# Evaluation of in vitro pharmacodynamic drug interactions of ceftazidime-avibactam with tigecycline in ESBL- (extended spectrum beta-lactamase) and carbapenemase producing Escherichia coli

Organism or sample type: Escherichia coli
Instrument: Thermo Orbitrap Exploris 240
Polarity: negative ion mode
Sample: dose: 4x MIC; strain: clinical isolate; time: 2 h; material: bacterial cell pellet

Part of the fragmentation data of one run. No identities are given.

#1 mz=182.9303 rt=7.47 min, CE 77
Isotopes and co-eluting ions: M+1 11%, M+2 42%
Large	61.988, 182.930
Small	45.994

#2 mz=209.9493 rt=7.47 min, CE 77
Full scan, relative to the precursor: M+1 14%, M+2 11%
Large	61.988
Small	89.013, 209.949

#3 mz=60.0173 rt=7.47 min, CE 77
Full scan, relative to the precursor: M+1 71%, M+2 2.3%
Large	60.017

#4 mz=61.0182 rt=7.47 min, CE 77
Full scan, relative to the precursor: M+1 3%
Large	61.018
Small	47.042, 54.986

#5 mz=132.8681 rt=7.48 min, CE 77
Large	132.868
Small	81.928, 97.932

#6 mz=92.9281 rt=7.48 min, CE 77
Large	92.928
Small	50.473, 74.032

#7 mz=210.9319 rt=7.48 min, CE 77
Large	61.989
Small	70.944, 94.944, 112.043, 154.948

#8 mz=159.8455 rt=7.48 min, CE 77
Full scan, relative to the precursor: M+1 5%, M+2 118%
Large	61.989, 159.846
Small	45.994, 117.973

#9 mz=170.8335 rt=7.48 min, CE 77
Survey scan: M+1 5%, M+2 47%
Large	170.834
Small	123.114

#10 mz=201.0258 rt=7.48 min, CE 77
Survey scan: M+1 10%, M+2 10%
Large	59.014
Small	83.028, 157.036, 201.027

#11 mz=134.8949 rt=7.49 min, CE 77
Large	134.895
Small	76.886, 99.926

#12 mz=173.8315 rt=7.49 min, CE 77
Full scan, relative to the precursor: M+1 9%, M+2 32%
Large	173.831
Small	75.943, 100.102, 155.947

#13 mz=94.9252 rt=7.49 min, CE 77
Large	94.925
Small	42.560, 65.159, 76.970, 77.284

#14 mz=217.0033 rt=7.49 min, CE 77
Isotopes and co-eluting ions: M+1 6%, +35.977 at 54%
Large	59.014, 174.993
Small	117.846, 159.040

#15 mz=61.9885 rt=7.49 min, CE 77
Large	61.988
Small	45.994

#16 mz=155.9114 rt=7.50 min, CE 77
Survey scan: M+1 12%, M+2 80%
Large	61.988, 155.911
Small	45.993

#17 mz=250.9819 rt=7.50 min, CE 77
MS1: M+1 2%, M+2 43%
Large	165.912, 178.985, 182.175, 196.912, 196.995

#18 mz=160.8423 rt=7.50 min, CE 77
Large	160.843
Small	60.949, 133.136

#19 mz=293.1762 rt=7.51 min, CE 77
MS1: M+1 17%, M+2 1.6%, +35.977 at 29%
Large	220.147, 221.155, 236.106
Small	63.906, 71.014, 96.961, 148.054, 192.117, 193.160, 205.127, 218.097, 249.186, 274.883, 293.179

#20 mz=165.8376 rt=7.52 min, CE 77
Large	165.838
Small	68.927, 79.957, 115.868

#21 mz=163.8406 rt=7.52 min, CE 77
Large	163.841
Small	93.934

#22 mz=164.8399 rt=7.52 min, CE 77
Large	164.838
Small	60.011, 97.135, 134.031

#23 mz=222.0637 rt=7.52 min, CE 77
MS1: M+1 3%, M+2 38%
Large	82.345, 83.899, 90.239

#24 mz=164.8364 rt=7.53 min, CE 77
Large	164.838
Small	40.440, 45.007, 68.919, 95.301

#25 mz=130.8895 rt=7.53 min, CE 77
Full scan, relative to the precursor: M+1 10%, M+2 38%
Large	130.890

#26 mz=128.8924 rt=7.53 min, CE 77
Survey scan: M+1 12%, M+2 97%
Large	128.892
Small	95.055, 101.107

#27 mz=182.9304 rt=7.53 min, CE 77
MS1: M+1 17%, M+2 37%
Large	61.989
Small	43.869, 45.704, 45.993, 73.681, 96.524, 182.930

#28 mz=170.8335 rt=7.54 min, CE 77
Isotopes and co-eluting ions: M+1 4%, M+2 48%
Large	170.834
Small	57.037, 127.077

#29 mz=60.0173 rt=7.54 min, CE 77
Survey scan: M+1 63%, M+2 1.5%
Large	60.017

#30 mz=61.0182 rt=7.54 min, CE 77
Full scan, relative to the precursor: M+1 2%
Large	61.018

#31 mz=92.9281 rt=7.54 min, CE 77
Large	92.928
Small	56.049, 65.015, 88.944

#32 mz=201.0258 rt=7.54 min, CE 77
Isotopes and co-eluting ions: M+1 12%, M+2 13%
Large	59.014
Small	133.911, 157.036, 201.026

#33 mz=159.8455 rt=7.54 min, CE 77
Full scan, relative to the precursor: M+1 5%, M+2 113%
Large	61.988, 159.845
Small	94.016

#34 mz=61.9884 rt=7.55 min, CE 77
Large	61.988
Small	45.994

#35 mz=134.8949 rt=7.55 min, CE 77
Large	134.895
Small	99.926

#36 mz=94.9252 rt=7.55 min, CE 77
Large	94.925
Small	41.051, 42.764, 44.418, 76.970, 81.124

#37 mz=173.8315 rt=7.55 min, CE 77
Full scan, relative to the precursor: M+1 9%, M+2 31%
Large	155.947, 173.832
Small	61.908, 61.988, 150.091, 152.005

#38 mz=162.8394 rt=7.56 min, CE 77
Large	162.840
Small	162.894

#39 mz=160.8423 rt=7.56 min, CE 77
Large	160.842
Small	46.131, 59.051, 62.852, 111.652, 118.046, 140.440

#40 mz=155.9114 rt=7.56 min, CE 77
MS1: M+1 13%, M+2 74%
Large	61.988, 155.911
Small	42.929, 42.998, 45.994, 117.055, 130.883

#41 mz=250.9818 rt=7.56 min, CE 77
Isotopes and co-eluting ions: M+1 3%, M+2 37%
Large	76.970, 142.020, 147.880, 149.154, 178.984, 196.994

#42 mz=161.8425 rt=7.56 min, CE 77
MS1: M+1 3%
Large	161.843
Small	48.195, 61.989, 67.957, 95.340, 136.643

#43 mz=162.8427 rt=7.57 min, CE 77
Large	162.840
Small	113.086

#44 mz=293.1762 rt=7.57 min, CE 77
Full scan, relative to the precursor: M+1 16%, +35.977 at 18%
Large	220.147, 221.155, 236.106
Small	71.014, 142.181, 192.116, 193.161, 221.132, 232.926, 274.883, 293.178

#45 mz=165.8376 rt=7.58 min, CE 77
Large	165.838
Small	51.067, 79.958

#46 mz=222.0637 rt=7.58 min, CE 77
Large	166.197

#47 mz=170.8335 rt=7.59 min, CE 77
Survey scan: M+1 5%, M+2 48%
Large	170.834
Small	86.015, 127.076, 128.900

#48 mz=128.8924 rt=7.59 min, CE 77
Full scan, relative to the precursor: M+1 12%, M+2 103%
Large	128.892
Small	129.039

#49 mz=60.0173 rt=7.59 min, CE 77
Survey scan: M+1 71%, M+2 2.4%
Large	60.017

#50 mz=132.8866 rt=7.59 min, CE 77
Large	132.887
Small	58.072, 71.014, 97.931, 115.004

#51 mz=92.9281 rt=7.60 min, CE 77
Large	92.928
Small	50.739, 52.218, 61.586, 72.770, 77.808

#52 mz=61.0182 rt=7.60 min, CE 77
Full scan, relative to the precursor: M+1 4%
Large	61.018

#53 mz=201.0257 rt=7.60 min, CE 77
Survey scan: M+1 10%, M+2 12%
Large	59.014
Small	157.036, 165.840, 201.027

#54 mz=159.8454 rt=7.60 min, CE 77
Large	61.988, 159.845
Small	48.240, 54.380, 133.527

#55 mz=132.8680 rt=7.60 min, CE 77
Large	132.868
Small	79.082, 82.889, 97.932

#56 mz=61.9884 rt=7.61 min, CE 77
Large	61.989
Small	45.994

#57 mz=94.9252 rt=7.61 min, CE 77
Large	94.925
Small	45.913, 59.794, 76.970

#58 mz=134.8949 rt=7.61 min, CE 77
Large	134.895
Small	80.099, 99.926

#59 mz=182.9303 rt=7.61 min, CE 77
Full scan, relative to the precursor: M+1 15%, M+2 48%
Large	61.988
Small	43.234, 45.994, 47.627, 51.772, 180.736, 182.931

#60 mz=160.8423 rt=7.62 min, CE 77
Large	160.842
Small	61.988, 95.011, 139.834, 144.145

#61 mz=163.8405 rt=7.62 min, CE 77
Large	163.841
Small	43.361, 50.643, 92.501, 102.773, 122.413, 126.012, 135.500, 142.568, 147.046

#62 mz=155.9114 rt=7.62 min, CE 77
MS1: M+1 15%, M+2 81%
Large	61.988, 155.911
Small	45.994, 113.924

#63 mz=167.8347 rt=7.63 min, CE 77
Large	167.835
Small	47.003, 47.725, 51.826, 61.098, 64.565, 81.279, 86.200, 132.868

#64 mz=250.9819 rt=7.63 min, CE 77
Large	55.867, 70.246

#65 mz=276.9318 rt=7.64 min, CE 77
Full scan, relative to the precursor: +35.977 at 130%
Large	258.922, 276.933
Small	101.105, 161.843

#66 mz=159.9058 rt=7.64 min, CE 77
Large	61.988, 159.906
Small	75.043

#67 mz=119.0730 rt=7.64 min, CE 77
Large	119.073
Small	47.981, 50.958

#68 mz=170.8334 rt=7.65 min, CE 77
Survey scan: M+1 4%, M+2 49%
Large	170.834
Small	127.077, 128.901

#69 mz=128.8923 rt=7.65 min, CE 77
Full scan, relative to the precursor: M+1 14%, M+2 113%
Large	128.892
Small	129.039

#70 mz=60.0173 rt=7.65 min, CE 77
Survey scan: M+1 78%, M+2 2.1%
Large	60.017

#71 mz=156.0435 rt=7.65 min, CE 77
Large	61.988
Small	45.994

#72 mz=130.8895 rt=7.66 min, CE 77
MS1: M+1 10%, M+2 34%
Large	130.889
Small	65.020, 85.066, 87.045, 127.088

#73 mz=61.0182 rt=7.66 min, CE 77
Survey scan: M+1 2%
Large	61.018

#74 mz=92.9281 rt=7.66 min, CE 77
Large	92.928
Small	40.804, 41.463, 42.428, 45.291, 76.612

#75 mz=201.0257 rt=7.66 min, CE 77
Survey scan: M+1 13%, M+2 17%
Large	59.014
Small	139.114, 201.026

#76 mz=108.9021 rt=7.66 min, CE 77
Large	44.377, 46.264, 50.153, 52.899, 83.255, 107.147, 108.902

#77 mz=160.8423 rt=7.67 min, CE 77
Large	160.842
Small	61.988, 73.882, 116.930

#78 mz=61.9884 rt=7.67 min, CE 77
Large	61.988
Small	45.994

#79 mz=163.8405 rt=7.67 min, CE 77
Large	163.840
Small	63.045, 83.249, 132.662, 135.299, 155.260

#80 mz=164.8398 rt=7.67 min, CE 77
Large	164.838
Small	40.628, 44.340, 56.813, 61.873, 71.808, 123.255, 123.542

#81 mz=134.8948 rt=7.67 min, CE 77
Large	134.895
Small	99.926, 130.993

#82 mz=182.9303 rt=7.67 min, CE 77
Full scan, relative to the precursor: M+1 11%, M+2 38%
Large	61.988, 182.930
Small	45.994, 117.942, 157.025

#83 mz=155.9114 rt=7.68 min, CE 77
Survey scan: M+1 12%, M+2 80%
Large	61.988, 155.911
Small	45.994

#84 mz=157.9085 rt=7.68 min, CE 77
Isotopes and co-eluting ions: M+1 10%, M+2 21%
Large	61.988, 157.909
Small	45.994

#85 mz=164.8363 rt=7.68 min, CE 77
Large	164.838
Small	41.364, 73.867, 76.108, 98.388, 111.158

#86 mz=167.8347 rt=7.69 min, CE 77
Large	132.868, 167.835
Small	49.022, 112.928

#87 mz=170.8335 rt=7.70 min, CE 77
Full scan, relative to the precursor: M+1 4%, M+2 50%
Large	170.834
Small	128.901

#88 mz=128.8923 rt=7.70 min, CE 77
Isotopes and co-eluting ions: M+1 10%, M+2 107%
Large	128.892
Small	98.860

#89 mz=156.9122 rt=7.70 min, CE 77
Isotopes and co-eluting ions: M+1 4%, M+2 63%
Large	61.988, 156.912
Small	45.994, 49.937, 59.014, 62.986

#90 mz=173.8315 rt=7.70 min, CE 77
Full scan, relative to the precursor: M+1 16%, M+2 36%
Large	153.718, 173.831
Small	41.825, 50.420, 57.207, 95.019

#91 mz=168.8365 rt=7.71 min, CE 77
Large	168.836
Small	66.034
